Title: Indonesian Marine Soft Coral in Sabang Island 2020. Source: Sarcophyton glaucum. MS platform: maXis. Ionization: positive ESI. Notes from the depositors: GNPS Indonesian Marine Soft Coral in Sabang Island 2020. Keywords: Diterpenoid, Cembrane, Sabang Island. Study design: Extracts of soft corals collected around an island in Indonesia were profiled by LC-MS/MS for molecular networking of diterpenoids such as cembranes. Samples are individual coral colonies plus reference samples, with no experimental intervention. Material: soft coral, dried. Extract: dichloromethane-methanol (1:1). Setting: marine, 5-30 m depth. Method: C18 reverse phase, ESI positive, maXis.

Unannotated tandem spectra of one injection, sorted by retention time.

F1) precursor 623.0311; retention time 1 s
{[269.9231, 4] [287.9344, 4] [289.9314, 7] [331.9441, 11] [351.9516, 7] [353.9464, 5] [393.9651, 21] [395.9597, 4] [413.9692, 13] [415.9661, 11] [455.9837, 15] [457.9784, 6] [475.9904, 20] [477.9857, 33] [478.9859, 4] [540.0049, 94] [541.0070, 9] [558.0158, 32] [623.0318, 100]}

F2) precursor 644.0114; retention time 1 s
{[295.0909, 6] [323.1874, 12] [325.2033, 66] [326.2072, 32] [327.1822, 34] [327.2176, 100] [328.1838, 11] [328.2289, 21] [329.1985, 8] [329.2381, 15] [339.1840, 47] [340.1866, 12] [341.1595, 8] [341.1989, 62] [342.2039, 7] [343.1786, 13] [343.2157, 9] [345.2358, 6] [357.1939, 11] [488.9964, 6] [622.0181, 6] [644.0115, 46]}

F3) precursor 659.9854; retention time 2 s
{[327.2160, 7] [339.1835, 16] [340.1880, 15] [341.1993, 100] [342.1996, 32] [343.1793, 7] [343.2101, 20] [344.2214, 5] [345.2304, 7] [355.1808, 12] [356.1842, 7] [357.1930, 18]}

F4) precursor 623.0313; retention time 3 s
{[289.9293, 7] [329.9464, 4] [331.9448, 9] [351.9510, 7] [353.9456, 4] [393.9627, 15] [413.9705, 9] [415.9652, 8] [455.9828, 14] [457.9800, 5] [475.9883, 19] [477.9846, 31] [478.9833, 4] [540.0033, 80] [541.0065, 10] [558.0144, 27] [623.0314, 100]}

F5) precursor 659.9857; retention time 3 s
{[339.1866, 25] [340.1865, 9] [341.2005, 100] [342.2019, 23] [343.1813, 9] [343.2146, 17] [344.1902, 4] [344.2111, 6] [345.1664, 4] [345.2285, 5] [355.1756, 21] [356.1821, 6] [357.1931, 16] [358.1945, 6] [359.2105, 7]}

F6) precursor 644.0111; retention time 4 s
{[274.9006, 5] [311.9440, 5] [325.2026, 72] [326.2128, 16] [327.1259, 5] [327.2170, 100] [328.2223, 23] [329.1973, 6] [329.2368, 6] [339.1820, 36] [340.1823, 6] [341.1991, 46] [342.2018, 17] [343.1762, 5] [343.2154, 12] [407.0366, 5] [498.8654, 5] [559.0135, 5] [644.0130, 46]}

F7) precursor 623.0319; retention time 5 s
{[287.9348, 4] [289.9301, 5] [291.9252, 4] [331.9425, 8] [351.9503, 6] [373.9568, 4] [393.9634, 17] [395.9609, 4] [413.9715, 10] [415.9664, 13] [455.9839, 15] [457.9802, 4] [475.9886, 17] [477.9845, 24] [540.0036, 81] [541.0080, 10] [558.0146, 23] [623.0327, 100]}

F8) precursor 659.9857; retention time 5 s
{[323.1869, 5] [325.2007, 5] [327.2171, 6] [339.1827, 27] [340.1854, 13] [341.1989, 100] [342.2018, 25] [343.1761, 10] [343.2173, 21] [345.2349, 5] [355.1787, 17] [356.1833, 5] [357.1951, 12] [359.2134, 5]}

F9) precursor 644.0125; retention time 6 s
{[309.2065, 5] [324.1899, 5] [325.2027, 57] [326.2073, 24] [327.0999, 5] [327.1457, 5] [327.2177, 100] [328.2229, 13] [329.2443, 7] [339.1854, 52] [340.1886, 14] [341.1985, 60] [342.2039, 23] [343.2102, 5] [344.1806, 5] [372.8520, 5] [462.8275, 4] [495.8734, 5] [511.0921, 5] [644.0111, 44]}

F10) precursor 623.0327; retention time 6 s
{[269.9248, 4] [289.9315, 4] [331.9440, 7] [351.9514, 5] [353.9433, 4] [393.9645, 13] [413.9698, 9] [415.9672, 9] [455.9821, 16] [475.9884, 13] [477.9845, 28] [478.9832, 4] [540.0041, 79] [541.0061, 8] [558.0147, 26] [623.0320, 100]}

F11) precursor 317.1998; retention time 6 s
{[91.0200, 30] [93.0371, 50] [105.0395, 38] [107.0555, 56] [109.0702, 30] [119.0558, 64] [131.0579, 48] [133.0747, 60] [143.0594, 42] [145.0765, 100] [147.0567, 35] [147.0905, 40] [149.0713, 31] [157.0773, 52] [159.0926, 61] [161.0731, 59] [171.0945, 46] [173.0723, 37] [173.1123, 36] [175.0899, 41] [177.0686, 51] [183.0961, 48]}

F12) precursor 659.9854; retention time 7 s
{[325.2001, 5] [327.2146, 5] [339.1814, 25] [340.1895, 13] [341.1998, 100] [342.2018, 39] [343.1824, 10] [343.2153, 18] [344.2193, 6] [345.2320, 5] [355.1786, 22] [357.1944, 30]}

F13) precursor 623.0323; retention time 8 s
{[289.9299, 5] [290.9153, 4] [329.9504, 4] [331.9451, 9] [351.9504, 4] [393.9625, 16] [395.9613, 4] [413.9724, 8] [415.9668, 10] [455.9820, 16] [457.9807, 5] [475.9891, 16] [477.9858, 28] [540.0051, 73] [541.0077, 9] [558.0152, 24] [623.0325, 100]}

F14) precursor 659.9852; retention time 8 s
{[325.2052, 5] [339.1819, 28] [340.1829, 8] [341.1977, 100] [342.2023, 24] [343.2128, 18] [344.2157, 7] [345.1955, 4] [345.2288, 5] [355.1800, 17] [356.1786, 5] [357.1944, 16] [359.2078, 6]}

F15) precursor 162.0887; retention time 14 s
{[60.0413, 2] [82.0296, 3] [83.0381, 1] [84.9937, 16] [88.0411, 1] [94.0348, 1] [96.0474, 4] [97.0515, 2] [98.0642, 3] [100.0424, 1] [101.0271, 1] [102.0598, 23] [103.0077, 18] [103.0660, 2] [104.0098, 1] [114.0615, 11] [116.0776, 24] [117.0783, 2] [142.0600, 1] [144.0772, 2] [160.0724, 28] [162.0888, 100]}

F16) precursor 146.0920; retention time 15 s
{[58.0259, 2] [84.0450, 4] [87.0103, 42] [88.0143, 3] [98.0468, 3] [102.0210, 2] [102.0588, 8] [128.0419, 6] [129.0511, 5] [144.0764, 58] [146.0921, 100]}

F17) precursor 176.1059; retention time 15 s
{[84.0458, 6] [84.9940, 4] [88.9902, 13] [97.0565, 15] [111.0139, 4] [112.0820, 25] [114.0613, 8] [117.0257, 6] [128.0785, 11] [156.0776, 4] [174.0899, 100] [176.1060, 18]}

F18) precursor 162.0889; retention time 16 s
{[60.0434, 2] [60.9882, 2] [84.9939, 11] [94.0333, 2] [97.0531, 2] [99.0679, 2] [100.9722, 2] [102.0603, 21] [103.0074, 15] [103.0568, 2] [104.0102, 3] [114.0619, 23] [116.0181, 2] [116.0777, 37] [117.0810, 3] [133.0108, 2] [142.0597, 3] [143.0667, 2] [144.0751, 3] [160.0729, 29] [160.0969, 6] [162.0891, 100]}

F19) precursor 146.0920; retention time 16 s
{[60.0436, 4] [62.9111, 4] [82.0269, 4] [87.0101, 45] [98.0462, 6] [101.0137, 6] [101.9909, 4] [102.0596, 10] [105.9738, 5] [107.8791, 4] [119.8899, 5] [123.9887, 13] [128.0431, 20] [144.0755, 46] [146.0927, 100]}

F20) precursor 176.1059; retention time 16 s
{[84.0475, 5] [84.9932, 4] [88.9894, 6] [96.0486, 5] [97.0567, 10] [112.0819, 24] [114.0617, 9] [117.0257, 6] [128.0793, 14] [174.0899, 100] [176.1055, 15]}

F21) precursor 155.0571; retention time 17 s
{[95.0280, 18] [109.0455, 100] [110.0532, 56] [111.0593, 7] [137.0445, 10] [155.0570, 45]}

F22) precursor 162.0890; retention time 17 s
{[72.0066, 6] [72.9934, 5] [84.9936, 6] [85.9966, 6] [86.0635, 5] [96.0463, 7] [102.0329, 6] [102.0597, 21] [103.0084, 33] [114.0639, 15] [115.0231, 7] [116.0778, 49] [120.9907, 5] [121.0613, 5] [127.0337, 6] [133.9431, 6] [144.0557, 17] [160.0741, 31] [162.0895, 100]}

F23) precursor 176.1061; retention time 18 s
{[88.9892, 10] [92.8677, 10] [96.0488, 10] [97.0570, 16] [103.0313, 6] [111.0125, 5] [112.0827, 19] [114.0624, 15] [116.0777, 7] [118.0350, 5] [128.0790, 10] [131.0413, 5] [133.0266, 10] [144.0554, 11] [145.0594, 5] [146.0363, 5] [156.0780, 5] [158.0565, 7] [159.0618, 11] [161.0228, 18] [174.0897, 100] [176.1048, 10]}

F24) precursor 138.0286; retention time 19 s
{[65.0013, 6] [77.9979, 11] [79.0067, 6] [80.0133, 3] [92.0167, 35] [93.0239, 18] [94.0324, 53] [95.0360, 4] [96.0121, 7] [110.0295, 16] [125.0194, 4] [136.0136, 4] [138.0290, 100]}

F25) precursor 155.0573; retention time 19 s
{[95.0275, 19] [109.0458, 100] [110.0534, 66] [111.0610, 8] [137.0444, 9] [155.0576, 51]}

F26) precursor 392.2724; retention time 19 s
{[93.0376, 5] [97.0321, 5] [98.0657, 5] [105.0390, 6] [123.0531, 5] [131.0593, 7] [143.0595, 5] [145.0746, 6] [147.0899, 5] [159.0566, 6] [161.0727, 5] [171.0940, 8] [173.0726, 4] [183.0959, 7] [185.1126, 6] [195.0948, 6] [209.1136, 6] [372.2464, 6] [374.2607, 20] [376.2418, 10] [390.2561, 15] [392.2718, 100]}

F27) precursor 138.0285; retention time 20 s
{[64.9999, 5] [77.9982, 14] [79.0070, 5] [92.0167, 43] [93.0240, 18] [94.0328, 58] [95.0372, 4] [96.0113, 8] [110.0294, 12] [136.0116, 5] [138.0284, 100]}

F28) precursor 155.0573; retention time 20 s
{[95.0279, 16] [109.0457, 100] [110.0533, 51] [111.0584, 5] [137.0445, 9] [155.0567, 37]}

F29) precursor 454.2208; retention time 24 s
{[105.0404, 9] [107.0549, 9] [119.9819, 11] [133.0742, 16] [135.0899, 9] [137.9950, 100] [145.0775, 11] [147.0916, 18] [169.0791, 12] [183.0976, 22] [197.1123, 11] [201.1079, 19] [211.1295, 15] [215.1244, 19] [227.1255, 27] [253.1797, 31] [263.1633, 10] [271.1906, 27] [281.1772, 35] [299.1883, 62] [300.1895, 17] [317.1991, 18]}

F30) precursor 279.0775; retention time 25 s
{[92.0165, 29] [93.0236, 4] [95.0275, 4] [108.0139, 59] [122.0428, 9] [124.0587, 100] [125.0618, 6] [155.9872, 46] [186.0121, 40] [204.0244, 56] [213.0946, 21] [279.0772, 14]}

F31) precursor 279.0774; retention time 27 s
{[92.0168, 29] [108.0139, 61] [122.0432, 11] [124.0586, 100] [125.0616, 5] [155.9870, 48] [186.0120, 34] [204.0244, 53] [213.0949, 22] [279.0768, 13]}

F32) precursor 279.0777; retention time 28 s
{[92.0166, 36] [93.0217, 5] [95.0273, 5] [108.0138, 79] [122.0430, 12] [124.0585, 100] [125.0607, 7] [155.9871, 57] [156.9893, 4] [186.0125, 36] [204.0245, 45] [213.0941, 20] [279.0784, 13]}

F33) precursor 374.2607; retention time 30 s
{[58.0272, 49] [59.0310, 8] [91.0189, 8] [93.0359, 9] [105.0367, 6] [107.0551, 7] [133.0731, 14] [143.0597, 7] [145.0771, 15] [147.0536, 10] [175.0903, 7] [195.0960, 8] [197.1118, 6] [210.1199, 6] [211.1307, 7] [212.1008, 9] [213.1086, 6] [297.9707, 8] [331.9346, 8] [355.1848, 18] [372.2413, 7] [374.2607, 100]}

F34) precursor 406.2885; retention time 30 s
{[88.0411, 5] [95.0547, 10] [107.0178, 7] [145.0741, 6] [150.1056, 6] [159.0545, 7] [161.0706, 6] [163.0530, 6] [163.0839, 5] [183.0904, 7] [211.0921, 6] [215.0856, 7] [215.1224, 11] [248.1176, 5] [275.0969, 6] [286.9165, 6] [358.2229, 6] [374.2616, 25] [390.2635, 7] [404.2342, 8] [404.2645, 14] [406.2886, 100]}

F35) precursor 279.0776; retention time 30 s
{[84.9248, 13] [91.0221, 6] [92.0168, 23] [93.0227, 6] [96.0313, 9] [108.0136, 56] [122.0409, 6] [124.0591, 100] [125.0588, 9] [155.9868, 30] [163.0536, 11] [181.0792, 6] [186.0116, 26] [187.0138, 5] [194.9137, 6] [201.0248, 8] [204.0240, 45] [205.0282, 10] [212.9297, 7] [213.0920, 19] [223.1288, 6] [279.0762, 11]}

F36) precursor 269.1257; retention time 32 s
{[105.0398, 6] [107.0539, 5] [119.0572, 9] [137.0172, 5] [145.0780, 6] [155.0598, 4] [156.0409, 6] [157.0513, 4] [157.0784, 9] [171.0706, 6] [171.0953, 5] [226.0780, 7] [253.0936, 13] [254.1006, 100] [255.1028, 14] [269.1251, 32]}

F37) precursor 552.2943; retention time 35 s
{[208.0779, 17] [236.0750, 100] [237.0790, 13] [552.2946, 4]}

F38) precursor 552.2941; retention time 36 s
{[208.0778, 23] [236.0751, 100] [237.0782, 12] [552.2928, 4]}

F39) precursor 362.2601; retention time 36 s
{[93.0374, 18] [119.0559, 18] [133.0742, 30] [136.0841, 16] [143.0592, 22] [145.0376, 13] [145.0750, 20] [147.0900, 24] [149.0724, 14] [157.0791, 17] [159.0915, 15] [161.0730, 12] [169.0754, 13] [171.0940, 17] [173.1089, 17] [175.0896, 21] [185.1114, 13] [187.0935, 19] [201.1065, 15] [211.1281, 12] [344.2470, 22] [362.2600, 100]}

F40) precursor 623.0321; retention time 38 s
{[269.9225, 4] [289.9280, 6] [291.9261, 4] [331.9424, 8] [351.9518, 8] [353.9459, 5] [393.9615, 19] [395.9615, 5] [413.9696, 11] [415.9664, 10] [455.9807, 18] [457.9825, 4] [475.9896, 25] [477.9848, 37] [540.0038, 92] [541.0078, 10] [558.0151, 29] [559.0190, 4] [623.0321, 100]}

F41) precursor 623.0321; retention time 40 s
{[289.9299, 5] [291.9271, 4] [331.9426, 10] [351.9508, 6] [353.9467, 4] [393.9645, 19] [413.9698, 11] [415.9664, 10] [455.9829, 15] [475.9892, 18] [477.9861, 31] [478.9831, 4] [540.0035, 78] [541.0079, 10] [558.0139, 23] [623.0323, 100]}

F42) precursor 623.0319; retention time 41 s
{[289.9298, 7] [331.9436, 12] [351.9522, 7] [353.9467, 4] [393.9633, 19] [395.9588, 4] [413.9697, 12] [415.9662, 12] [455.9833, 16] [457.9793, 5] [475.9902, 19] [477.9852, 34] [478.9808, 5] [540.0042, 89] [541.0077, 9] [558.0144, 27] [559.0151, 4] [623.0320, 100]}

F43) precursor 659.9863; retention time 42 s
{[325.2002, 6] [327.2148, 6] [339.1782, 17] [340.1859, 12] [341.1983, 100] [342.2027, 24] [343.1799, 6] [343.2122, 10] [345.2048, 5] [345.2274, 7] [355.1753, 15] [355.2163, 5] [356.1760, 5] [357.1931, 12] [373.1899, 5]}

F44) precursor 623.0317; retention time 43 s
{[289.9297, 5] [331.9440, 8] [351.9523, 7] [353.9477, 4] [393.9623, 17] [413.9712, 13] [415.9666, 11] [455.9831, 15] [457.9832, 5] [475.9891, 13] [477.9855, 30] [540.0035, 79] [541.0081, 10] [558.0149, 27] [623.0313, 100]}

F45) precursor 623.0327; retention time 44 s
{[274.9167, 4] [287.9353, 4] [289.9292, 5] [290.9143, 5] [331.9443, 10] [351.9517, 6] [353.9483, 5] [373.9569, 4] [393.9623, 19] [413.9703, 15] [415.9655, 12] [455.9810, 21] [457.9754, 7] [475.9881, 19] [477.9856, 35] [478.9868, 4] [540.0042, 93] [541.0042, 10] [558.0140, 27] [623.0327, 100]}

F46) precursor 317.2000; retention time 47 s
{[93.0378, 43] [105.0386, 44] [107.0547, 51] [117.0401, 35] [119.0564, 100] [131.0586, 37] [133.0731, 70] [143.0583, 57] [145.0772, 53] [147.0557, 59] [155.0605, 39] [157.0773, 49] [159.0928, 48] [161.0720, 37] [161.1096, 36] [165.0678, 42] [171.0961, 44] [173.1086, 37] [175.0888, 49] [177.0697, 60] [183.0945, 46] [187.0907, 39]}

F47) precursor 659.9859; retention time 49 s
{[266.8977, 5] [327.2165, 5] [339.1823, 36] [340.1884, 9] [341.1990, 100] [342.2019, 24] [343.2145, 16] [345.1946, 5] [353.1999, 7] [355.1772, 20] [356.1779, 5] [357.1601, 10] [357.1925, 15] [622.0363, 6]}

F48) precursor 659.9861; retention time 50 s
{[327.2217, 13] [339.1859, 35] [340.1808, 7] [341.2010, 100] [342.1993, 21] [343.1794, 15] [343.2138, 21] [345.2331, 8] [354.1987, 5] [355.1776, 24] [356.1844, 6] [357.1558, 10] [357.1895, 24] [358.1602, 4] [358.2031, 7] [359.2077, 7]}

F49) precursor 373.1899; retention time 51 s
{[98.9405, 5] [107.0537, 6] [157.0754, 6] [169.0796, 5] [203.0941, 5] [207.0823, 5] [229.9042, 5] [299.1864, 5] [311.9337, 5] [337.1660, 24] [343.1713, 4] [353.1634, 7] [355.1810, 37] [356.1840, 11] [371.1711, 46] [373.1902, 100]}

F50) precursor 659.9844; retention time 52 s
{[307.1374, 5] [315.1498, 4] [325.1968, 4] [339.1850, 23] [340.1871, 11] [341.1980, 100] [342.1631, 5] [342.2060, 17] [343.1810, 9] [343.2127, 28] [344.2113, 8] [345.1931, 5] [345.2347, 7] [355.1800, 21] [357.1578, 12] [357.1935, 15] [358.1942, 5] [359.2148, 5] [456.8981, 5] [622.0203, 6]}

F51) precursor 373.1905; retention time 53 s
{[95.0523, 6] [110.0382, 5] [121.0704, 7] [139.0092, 5] [143.0675, 6] [165.0676, 5] [167.0824, 6] [173.1110, 6] [229.1104, 5] [313.1274, 16] [314.1281, 6] [337.1652, 14] [353.1652, 12] [354.1619, 6] [355.1784, 29] [356.1772, 6] [357.1807, 5] [371.1742, 35] [373.1880, 100]}

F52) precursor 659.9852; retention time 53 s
{[325.2016, 6] [327.2205, 9] [339.1840, 30] [340.1885, 9] [341.1979, 100] [342.2039, 20] [343.1823, 11] [343.2096, 15] [344.1817, 5] [345.1622, 8] [345.2401, 5] [355.1816, 19] [356.1912, 7] [357.1662, 10] [357.1929, 16] [359.2103, 5]}

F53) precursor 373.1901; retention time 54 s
{[105.1285, 9] [119.0580, 6] [133.0737, 9] [176.9382, 5] [185.0729, 7] [199.1310, 7] [247.9177, 7] [253.0922, 5] [291.9285, 6] [297.9823, 10] [312.9051, 5] [313.1320, 15] [337.1674, 26] [338.1708, 6] [339.1875, 7] [353.1653, 5] [355.1804, 58] [356.1824, 5] [357.1894, 7] [371.1755, 41] [371.2107, 12] [373.1906, 100]}

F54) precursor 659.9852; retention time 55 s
{[327.2140, 4] [339.1829, 34] [340.1883, 17] [341.1981, 100] [342.2011, 19] [343.2120, 11] [344.2213, 7] [347.1425, 7] [353.1912, 5] [355.1795, 26] [356.1844, 7] [357.1928, 25] [358.1979, 5] [359.2121, 11] [360.2209, 4] [372.1655, 4] [373.1895, 6]}

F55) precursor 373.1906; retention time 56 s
{[143.0598, 6] [183.0990, 6] [227.9088, 7] [239.1616, 6] [274.8953, 6] [311.1389, 5] [313.1316, 24] [318.9914, 5] [331.8827, 5] [331.9444, 10] [337.1671, 16] [338.1709, 7] [339.1853, 6] [355.1770, 38] [355.9382, 6] [356.1842, 14] [357.1928, 6] [371.1745, 40] [373.1905, 100]}

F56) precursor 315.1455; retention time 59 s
{[105.0399, 12] [107.0549, 18] [119.0564, 19] [121.0734, 16] [131.0587, 16] [133.0742, 15] [135.0549, 13] [143.0586, 16] [145.0759, 19] [147.0537, 13] [147.0917, 11] [155.0608, 12] [159.0931, 19] [161.0715, 18] [161.1082, 13] [165.0677, 12] [169.0770, 16] [171.0929, 11] [173.1078, 14] [177.0685, 16] [197.1124, 15] [315.1442, 100]}

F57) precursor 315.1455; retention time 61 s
{[81.0350, 21] [93.0369, 33] [95.0539, 17] [105.0382, 55] [119.0567, 45] [131.0580, 43] [133.0750, 28] [143.0598, 32] [145.0753, 42] [147.0556, 33] [155.0618, 18] [157.0773, 28] [159.0925, 37] [161.0733, 37] [169.0797, 22] [171.0956, 18] [173.1120, 22] [183.0953, 19] [189.1063, 19] [197.1124, 21] [241.1442, 21] [315.1463, 100]}

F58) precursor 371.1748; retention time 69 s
{[100.9387, 4] [107.0540, 4] [119.0530, 4] [143.0589, 5] [247.9159, 3] [288.9661, 4] [292.8601, 3] [337.1657, 8] [351.9565, 3] [353.1602, 10] [355.1808, 10] [369.1794, 8] [371.1742, 100]}

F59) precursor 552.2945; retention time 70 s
{[208.0782, 9] [222.0575, 3] [236.0756, 65] [237.0790, 11] [534.2843, 4] [552.2935, 100]}

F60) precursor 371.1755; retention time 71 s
{[105.0371, 6] [145.0780, 7] [148.0156, 4] [288.9779, 13] [331.9402, 6] [337.1642, 11] [351.1529, 4] [353.1599, 7] [355.1816, 22] [356.1851, 7] [369.1551, 18] [369.1917, 8] [371.1725, 100]}

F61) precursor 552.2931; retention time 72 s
{[208.0788, 6] [236.0756, 50] [237.0799, 6] [534.2783, 4] [535.2932, 4] [552.2935, 100]}

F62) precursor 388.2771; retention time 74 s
{[58.0269, 8] [137.0938, 4] [183.0977, 5] [337.1656, 20] [338.1732, 6] [341.1707, 4] [355.1786, 100] [356.1852, 26] [357.1522, 7] [357.1890, 5] [358.1669, 5] [359.1761, 5] [369.1908, 11]}

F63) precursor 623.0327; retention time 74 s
{[289.9311, 6] [290.9159, 4] [329.9464, 3] [331.9452, 8] [351.9515, 6] [353.9464, 4] [393.9630, 15] [413.9707, 11] [415.9665, 10] [455.9797, 12] [457.9811, 5] [475.9891, 14] [477.9843, 27] [478.9831, 4] [540.0035, 80] [541.0059, 10] [558.0139, 25] [623.0307, 100]}
